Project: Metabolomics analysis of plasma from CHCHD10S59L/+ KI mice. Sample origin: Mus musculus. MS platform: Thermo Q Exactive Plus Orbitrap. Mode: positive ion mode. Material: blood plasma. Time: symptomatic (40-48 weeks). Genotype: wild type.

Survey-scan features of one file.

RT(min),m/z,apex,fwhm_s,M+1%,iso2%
1.39,481.365,1.1e6,3,-,-
1.39,327.265,1.1e6,2,-,-
1.39,431.170,1.1e6,2,-,-
1.39,329.244,1.1e6,2,-,-
1.39,147.056,1.0e6,2,-,-
1.39,59.050,1.0e6,2,-,-
1.39,110.097,9.8e5,2,-,-
1.39,409.190,9.8e5,2,-,-
1.39,241.083,9.7e5,3,-,-
1.39,465.370,9.5e5,2,-,-
1.39,718.529,9.3e5,2,-,-
1.39,205.042,9.0e5,3,-,-
1.39,371.292,8.9e5,2,-,-
1.39,399.323,8.8e5,2,-,-
1.39,337.250,8.8e5,2,-,-
1.39,363.265,8.7e5,2,-,-
1.39,754.057,8.6e5,1,-,-
1.39,283.239,8.0e5,2,-,-
1.39,564.321,8.0e5,2,-,-
1.39,356.255,8.0e5,1,-,-
1.39,379.260,7.7e5,3,-,-
1.39,421.272,7.4e5,2,-,-
1.39,87.045,7.1e5,3,-,-
1.39,696.014,6.7e5,2,-,-
1.39,82.066,6.7e5,3,-,-
1.39,496.274,6.6e5,3,-,-
1.39,255.207,6.3e5,3,-,-
1.39,603.536,6.2e5,3,-,-
1.39,601.441,6.1e5,1,-,-
1.39,666.993,6.1e5,2,-,-
1.39,77.039,6.0e5,3,-,-
1.39,482.268,5.6e5,2,-,-
1.39,221.111,5.4e5,4,-,-
1.39,323.197,5.1e5,3,-,-
1.39,159.102,2.5e6,4,-,-
1.39,251.186,2.3e6,2,-,-
1.39,307.239,1.9e6,2,-,-
1.39,556.443,1.6e6,2,-,-
1.39,189.113,1.5e6,3,-,-
1.39,438.299,1.4e6,2,-,-
1.39,225.050,1.4e6,2,-,-
1.39,644.475,1.3e6,2,-,-
1.39,494.408,1.3e6,2,-,-
1.39,245.191,1.2e6,2,-,-
1.39,322.250,1.1e6,3,-,-
1.39,458.268,9.0e5,1,-,-
1.39,74.061,8.9e5,10,-,-
1.39,634.454,8.5e5,2,-,-
1.39,140.107,8.5e5,4,-,-
1.39,395.292,7.9e5,2,-,-
1.39,395.328,7.0e5,2,-,-
1.39,417.241,6.1e5,2,-,-
1.39,357.276,6.0e5,2,-,-
1.39,270.171,5.8e5,6,-,-
1.39,600.445,5.8e5,3,-,-
1.39,192.139,5.7e5,7,-,-
1.39,576.426,5.4e5,2,-,-
1.39,147.085,4.9e5,31,-,-
1.39,547.074,4.8e5,1,-,-
1.40,629.545,1.9e6,2,-,-
1.40,242.076,1.7e6,3,-,-
1.40,768.560,1.3e6,3,-,-
1.40,276.197,1.2e6,4,-,-
1.40,464.284,9.6e5,3,-,-
1.40,383.291,9.6e5,3,-,-
1.40,367.270,9.2e5,3,-,-
1.40,259.170,8.7e5,3,-,-
1.40,557.414,7.8e5,2,-,-
1.40,189.128,7.6e5,2,-,-
1.40,805.091,7.4e5,3,-,-
1.40,630.464,7.1e5,3,-,-
1.40,658.512,5.5e5,3,-,-
1.40,108.081,5.4e5,5,-,-
1.40,294.207,2.5e6,3,32,-
1.40,322.202,1.2e6,4,-,-
1.40,485.291,1.2e6,3,-,-
1.40,725.035,1.1e6,2,-,-
1.40,718.027,9.9e5,3,-,-
1.40,379.297,9.0e5,2,-,-
1.40,277.181,8.3e5,2,-,-
1.40,245.060,8.1e5,3,-,-
1.40,248.202,8.0e5,5,-,-
1.40,610.784,6.5e5,2,-,-
1.40,586.436,5.8e5,3,-,-
1.40,740.041,5.7e5,3,-,-
1.40,265.253,5.7e5,3,-,-
1.40,185.118,5.5e5,9,-,-
1.41,695.513,1.6e6,2,-,-
1.41,400.153,1.4e6,4,-,-
1.41,435.396,1.1e6,2,-,-
1.41,666.491,1.0e6,3,-,-
1.41,596.108,8.8e5,2,-,-
1.41,338.343,6.5e5,3,-,-
1.41,221.129,5.7e5,7,-,-
1.41,238.144,5.4e5,1,-,-
1.41,319.203,1.4e6,2,-,-
1.41,342.276,7.7e5,1,-,-
1.41,630.555,7.1e5,2,-,-
1.41,149.024,5.4e5,23,-,-
1.41,207.077,5.4e5,8,-,-
1.41,502.318,4.9e5,2,-,-
1.41,159.970,4.7e5,4,-,-
1.41,241.192,4.4e5,2,-,-
1.41,284.287,4.1e5,3,-,-
1.41,141.984,3.7e5,5,-,-
1.41,284.296,2.2e6,3,-,-
1.41,227.176,9.4e5,5,-,-
1.41,317.063,5.4e5,3,-,-
1.42,244.155,1.5e6,9,-,-
1.42,815.579,1.1e6,3,-,-
1.42,299.234,9.5e5,3,-,-
1.42,238.064,7.8e5,6,-,-
1.42,310.202,7.4e5,3,-,-
1.42,113.964,5.4e5,6,-,-
1.42,401.343,4.6e5,2,-,-
1.42,228.233,5.2e5,3,-,-
1.42,186.982,3.6e5,5,-,-
1.42,199.153,3.5e5,2,-,-
1.43,309.218,2.2e6,3,-,-
1.43,169.086,5.3e5,2,-,-
1.43,120.102,3.5e5,25,-,-
1.43,72.082,3.4e5,16,-,-
1.43,333.216,1.9e6,11,18,-
1.43,127.076,1.1e6,5,-,-
1.43,184.986,6.8e5,7,-,-
1.43,258.098,5.2e5,7,-,-
1.43,117.074,3.1e5,25,-,-
1.44,365.242,1.9e6,6,27,-
1.44,315.192,1.2e6,10,-,-
1.44,349.211,1.0e6,3,-,-
1.44,151.076,8.6e5,11,-,-
1.44,157.106,4.9e5,4,-,-
1.44,117.092,2.9e5,3,-,-
1.44,144.102,2.0e6,7,-,-
1.44,464.350,7.3e5,3,-,-
1.44,170.094,4.5e5,3,-,-
1.45,88.076,1.4e6,29,-,-
1.45,532.332,3.7e5,2,-,-
1.45,285.299,3.0e5,2,-,-
1.45,331.130,2.9e5,5,-,-
1.45,361.211,7.0e5,11,-,-
1.45,123.100,4.7e5,10,-,-
1.45,307.176,4.0e5,7,-,-
1.46,233.186,1.2e6,5,-,-
1.46,131.050,7.5e5,5,-,-
1.46,211.114,4.1e5,5,-,-
1.46,234.149,3.5e5,2,-,-
1.46,172.153,3.3e5,4,-,-
1.46,201.103,3.2e5,4,-,-
1.46,74.097,1.4e6,4,-,-
1.46,283.130,4.9e5,5,-,-
1.46,234.098,3.9e5,7,-,-
1.47,132.102,2.2e6,27,-,-
1.47,155.082,3.9e5,4,-,-
1.47,142.087,6.9e5,14,-,-
1.47,252.079,4.4e5,3,-,-
1.47,316.196,2.9e5,7,-,-
1.48,760.519,3.7e5,14,-,-
1.49,409.190,9.9e5,3,25,32
1.49,117.070,9.4e5,3,-,-
1.49,223.989,6.5e5,15,-,-
1.49,230.151,4.6e5,13,-,-
1.49,323.207,3.0e5,7,-,-
1.49,361.248,2.9e5,7,-,-
1.49,232.155,3.5e5,10,-,-
1.50,759.516,6.5e5,13,-,-
1.50,205.042,2.1e6,3,18,32
1.50,174.113,1.3e6,10,-,-
1.50,168.102,9.5e5,9,-,-
1.50,177.047,7.6e5,3,-,-
1.50,247.108,5.5e5,8,-,-
1.50,125.060,5.0e5,6,-,-
1.50,124.087,4.9e5,32,-,-
1.50,233.093,2.9e5,7,-,-
1.51,204.058,4.1e5,2,-,-
1.51,314.253,3.4e5,11,-,-
1.51,74.097,1.9e6,4,-,-
1.51,398.339,4.8e5,6,-,-
1.51,297.145,4.8e5,3,-,-
1.52,254.058,5.3e5,4,-,-
1.52,265.165,4.4e5,5,-,-
1.52,384.306,3.6e5,8,-,-
1.52,327.009,3.1e5,11,-,-
1.53,351.227,4.6e5,6,-,-
1.53,76.040,4.4e5,4,-,-
1.53,454.365,3.5e5,5,-,-
1.53,381.238,3.3e5,7,-,-
1.53,194.082,1.1e6,4,-,-
1.53,201.066,4.0e5,4,-,-
1.53,343.251,3.9e5,4,-,-
1.54,186.113,1.7e6,10,-,-
1.54,121.029,4.3e5,3,-,-
1.54,69.070,3.2e5,2,-,-
1.54,363.205,1.7e6,12,-,-
1.54,281.197,3.8e5,9,-,-
1.55,383.303,1.6e6,12,-,-
1.55,363.226,1.2e6,6,-,-
1.55,120.081,9.9e5,5,-,-
1.55,237.088,8.7e5,5,-,-
1.55,578.337,6.6e5,2,-,-
